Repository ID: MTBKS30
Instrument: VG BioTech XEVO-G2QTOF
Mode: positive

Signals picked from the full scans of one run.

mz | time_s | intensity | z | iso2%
170.091 | 412 | 5.8e2 | - | -
139.988 | 412 | 3.5e2 | - | -
175.146 | 412 | 4.0e2 | - | -
415.231 | 412 | 3.6e2 | - | -
282.609 | 412 | 3.6e2 | - | -
302.179 | 412 | 4.6e2 | - | -
284.606 | 412 | 4.9e2 | - | -
452.242 | 413 | 5.7e2 | - | -
515.218 | 413 | 3.7e2 | - | -
274.618 | 413 | 4.8e2 | - | -
304.621 | 413 | 3.5e2 | - | -
509.246 | 413 | 4.4e2 | - | -
937.486 | 413 | 2.9e2 | - | -
507.227 | 413 | 2.8e2 | - | -
526.236 | 413 | 5.2e2 | - | -
1018.601 | 413 | 2.8e2 | 1 | -
996.511 | 413 | 5.5e2 | 1 | -
506.236 | 413 | 4.8e2 | - | -
937.521 | 413 | 3.8e2 | - | -
267.131 | 413 | 3.0e2 | - | -
1001.492 | 413 | 2.9e2 | - | -
956.497 | 413 | 2.9e2 | - | -
527.235 | 413 | 5.0e2 | - | -
759.360 | 413 | 4.9e2 | 2 | -
497.218 | 413 | 4.5e2 | - | -
274.623 | 413 | 4.4e2 | - | -
514.230 | 413 | 3.4e2 | 2 | -
1002.504 | 413 | 3.0e2 | 1 | -
505.304 | 413 | 6.9e2 | - | -
1013.466 | 413 | 6.2e2 | - | -
956.523 | 413 | 3.4e2 | 1 | -
1002.975 | 413 | 3.3e2 | - | -
90.507 | 413 | 3.0e2 | - | -
1065.388 | 413 | 2.9e2 | - | -
976.534 | 414 | 7.4e2 | - | -
533.330 | 414 | 5.7e2 | - | -
283.627 | 414 | 4.6e2 | 2 | -
266.632 | 414 | 4.6e2 | - | -
282.605 | 414 | 7.2e2 | 2 | -
758.352 | 414 | 6.4e2 | 2 | -
